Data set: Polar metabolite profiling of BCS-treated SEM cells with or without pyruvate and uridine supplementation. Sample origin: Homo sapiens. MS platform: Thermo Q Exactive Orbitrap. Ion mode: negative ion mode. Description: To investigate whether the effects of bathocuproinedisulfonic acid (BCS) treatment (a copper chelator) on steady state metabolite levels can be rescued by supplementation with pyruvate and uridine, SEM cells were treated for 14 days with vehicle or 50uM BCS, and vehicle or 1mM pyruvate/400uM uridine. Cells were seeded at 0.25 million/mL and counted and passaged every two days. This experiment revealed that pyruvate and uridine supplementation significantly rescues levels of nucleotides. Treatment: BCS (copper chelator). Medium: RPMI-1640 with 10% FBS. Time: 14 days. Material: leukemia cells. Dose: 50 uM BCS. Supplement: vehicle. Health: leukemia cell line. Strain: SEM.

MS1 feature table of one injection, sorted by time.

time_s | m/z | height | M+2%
1072 | 390.922 | 8.5e4 | -
1072 | 350.929 | 7.6e4 | -
1072 | 295.042 | 7.0e4 | -
1073 | 648.120 | 1.1e5 | -
1073 | 478.857 | 7.5e4 | -
1073 | 296.919 | 8.8e5 | -
1073 | 458.827 | 2.7e5 | -
1073 | 79.865 | 2.5e5 | -
1073 | 246.942 | 1.6e5 | -
1073 | 228.837 | 1.6e5 | -
1073 | 646.790 | 1.4e5 | -
1073 | 163.994 | 1.3e5 | -
1073 | 129.030 | 1.2e5 | -
1073 | 87.974 | 1.0e5 | -
1073 | 375.870 | 1.0e5 | -
1073 | 116.962 | 1.0e5 | -
1073 | 564.791 | 9.8e4 | -
1073 | 72.534 | 9.4e4 | -
1073 | 555.809 | 8.7e4 | -
1073 | 253.927 | 6.1e4 | -
1075 | 654.792 | 1.9e5 | -
1075 | 228.951 | 1.4e5 | -
1075 | 825.732 | 1.1e6 | -
1075 | 547.827 | 6.0e5 | -
1075 | 309.951 | 4.7e5 | -
1075 | 123.971 | 4.7e5 | -
1075 | 228.922 | 4.3e5 | -
1075 | 759.765 | 3.4e5 | -
1075 | 294.890 | 3.4e5 | -
1075 | 294.921 | 3.2e5 | -
1075 | 726.779 | 3.0e5 | -
1075 | 825.396 | 2.8e5 | -
1075 | 408.884 | 2.8e5 | -
1075 | 966.017 | 2.6e5 | -
1075 | 244.963 | 2.4e5 | -
1075 | 574.821 | 2.3e5 | -
1075 | 895.706 | 2.2e5 | -
1075 | 885.728 | 2.2e5 | -
1075 | 103.413 | 2.1e5 | -
1075 | 315.401 | 1.8e5 | -
1075 | 70.312 | 1.6e5 | -
1075 | 860.720 | 1.5e5 | -
1075 | 76.200 | 1.5e5 | -
1075 | 123.004 | 1.2e5 | -
1075 | 641.777 | 1.2e5 | -
1075 | 401.081 | 1.0e5 | -
1075 | 449.861 | 9.6e4 | -
1075 | 282.940 | 6.5e4 | -
1076 | 334.929 | 1.8e5 | -
1076 | 375.922 | 1.4e5 | -
1076 | 297.914 | 1.2e5 | -
1076 | 654.301 | 8.0e4 | -
1076 | 96.988 | 1.1e6 | -
1076 | 272.921 | 1.1e6 | -
1076 | 362.891 | 8.5e5 | -
1076 | 789.408 | 8.2e5 | -
1076 | 666.282 | 7.5e5 | -
1076 | 970.688 | 7.4e5 | -
1076 | 686.281 | 6.5e5 | -
1076 | 767.418 | 6.5e5 | -
1076 | 772.249 | 6.1e5 | -
1076 | 983.677 | 6.1e5 | -
1076 | 873.383 | 5.7e5 | -
1076 | 613.301 | 5.4e5 | -
1076 | 895.373 | 4.4e5 | -
1076 | 739.762 | 3.9e5 | -
1076 | 560.818 | 3.4e5 | -
1076 | 931.194 | 2.7e5 | -
1076 | 580.313 | 2.3e5 | -
1076 | 82.087 | 1.6e5 | -
1076 | 527.329 | 1.5e5 | -
1076 | 136.983 | 1.2e5 | -
1076 | 257.922 | 1.0e5 | -
1076 | 284.958 | 9.5e4 | -
1077 | 368.384 | 1.3e6 | -
1078 | 908.711 | 1.1e6 | -
1078 | 189.943 | 1.0e6 | -
1078 | 864.723 | 9.8e5 | -
1078 | 802.740 | 9.4e5 | -
1078 | 277.925 | 7.6e5 | -
1078 | 522.863 | 7.2e5 | -
1078 | 269.958 | 5.9e5 | -
1078 | 190.943 | 5.6e5 | -
1078 | 732.094 | 5.5e5 | -
1078 | 792.245 | 5.5e5 | -
1078 | 91.639 | 5.2e5 | -
1078 | 614.804 | 4.8e5 | -
1078 | 588.836 | 4.7e5 | -
1078 | 683.443 | 4.3e5 | -
1078 | 653.797 | 4.3e5 | -
1078 | 898.210 | 3.7e5 | -
1078 | 779.763 | 3.0e5 | -
1078 | 188.931 | 2.9e5 | -
1078 | 832.744 | 2.7e5 | -
1078 | 789.742 | 2.7e5 | -
1078 | 454.351 | 2.1e5 | -
1078 | 237.932 | 2.0e5 | -
1078 | 692.785 | 1.9e5 | -
1078 | 840.763 | 1.8e5 | -
1078 | 909.037 | 1.6e5 | -
1078 | 683.777 | 1.6e5 | -
1078 | 168.962 | 1.6e5 | -
1078 | 140.934 | 1.5e5 | -
1078 | 101.989 | 1.5e5 | -
1078 | 483.874 | 1.3e5 | -
1078 | 122.931 | 1.3e5 | -
1078 | 866.727 | 1.2e5 | -
1078 | 138.999 | 1.1e5 | -
1078 | 188.870 | 1.0e5 | -
1079 | 256.926 | 1.2e6 | -
1079 | 633.296 | 6.3e5 | -
1079 | 673.799 | 2.8e5 | -
1079 | 667.285 | 1.1e5 | -
1079 | 694.759 | 9.8e4 | -
1079 | 540.819 | 6.5e4 | -
1079 | 453.850 | 1.3e6 | -
1079 | 336.900 | 1.0e6 | -
1079 | 368.884 | 8.8e5 | -
1079 | 838.062 | 6.6e5 | -
1079 | 402.884 | 6.4e5 | -
1079 | 739.261 | 6.2e5 | -
1079 | 560.317 | 6.1e5 | -
1079 | 826.733 | 5.2e5 | -
1079 | 825.230 | 4.8e5 | -
1079 | 845.229 | 4.0e5 | -
1079 | 99.006 | 3.1e5 | -
1079 | 79.865 | 3.1e5 | -
1079 | 873.716 | 2.9e5 | -
1079 | 134.973 | 2.2e5 | -
1079 | 82.973 | 2.1e5 | -
1079 | 628.830 | 2.1e5 | -
1079 | 732.428 | 2.1e5 | -
1079 | 754.421 | 1.8e5 | -
1079 | 165.973 | 1.7e5 | -
1079 | 242.947 | 1.7e5 | -
1079 | 76.200 | 1.5e5 | -
1079 | 527.829 | 1.4e5 | -
1079 | 694.805 | 1.3e5 | -
1079 | 161.952 | 1.1e5 | -
1079 | 189.008 | 1.1e5 | -
1079 | 83.726 | 1.1e5 | -
1079 | 72.535 | 1.0e5 | -
1079 | 760.763 | 1.0e5 | -
1079 | 392.937 | 8.9e4 | -
1079 | 293.919 | 8.5e4 | -
1080 | 294.931 | 1.7e5 | -
1081 | 613.802 | 1.3e6 | -
1081 | 230.936 | 1.1e6 | -
1081 | 164.978 | 9.1e5 | -
1081 | 296.908 | 8.5e5 | -
1081 | 484.850 | 5.9e5 | -
1081 | 468.855 | 5.5e5 | -
1081 | 162.966 | 4.7e5 | -
1081 | 228.941 | 4.6e5 | -
1081 | 400.840 | 3.8e5 | -
1081 | 812.748 | 2.8e5 | -
1081 | 248.895 | 2.7e5 | -
1081 | 156.955 | 2.6e5 | -
1081 | 229.024 | 2.2e5 | -
1081 | 163.015 | 2.1e5 | -
1081 | 271.945 | 1.8e5 | -
1081 | 699.777 | 1.6e5 | -
1081 | 377.909 | 1.5e5 | -
1081 | 417.902 | 1.3e5 | -
1081 | 70.313 | 1.2e5 | -
1081 | 460.824 | 1.1e5 | -
1081 | 590.815 | 1.1e5 | -
1081 | 100.219 | 1.0e5 | -
1081 | 325.184 | 7.3e4 | -
1082 | 696.774 | 2.8e5 | -
1082 | 315.901 | 7.6e4 | -
1082 | 440.810 | 7.1e4 | -
1082 | 202.953 | 1.3e6 | -
1082 | 144.975 | 1.2e6 | -
1082 | 190.955 | 1.0e6 | -
1082 | 82.975 | 9.3e5 | -
1082 | 402.872 | 9.3e5 | -
1082 | 950.693 | 8.5e5 | -
1082 | 719.265 | 6.7e5 | -
1082 | 754.087 | 6.4e5 | -
1082 | 480.852 | 5.4e5 | -
1082 | 162.967 | 5.1e5 | -
1082 | 228.943 | 5.1e5 | -
1082 | 295.405 | 3.8e5 | -
1082 | 792.746 | 3.7e5 | -
1082 | 548.828 | 3.6e5 | -
1082 | 944.026 | 3.2e5 | -
1082 | 400.895 | 3.1e5 | -
1082 | 124.972 | 2.8e5 | -
1082 | 343.897 | 2.7e5 | -
1082 | 825.063 | 2.6e5 | -
1082 | 803.072 | 2.6e5 | -
1082 | 176.976 | 2.4e5 | -
1082 | 270.928 | 2.4e5 | -
1082 | 567.831 | 2.3e5 | -
1082 | 620.815 | 2.3e5 | -
1082 | 185.976 | 2.2e5 | -
1082 | 228.947 | 2.2e5 | -
1082 | 898.709 | 2.1e5 | -
1082 | 706.783 | 2.0e5 | -
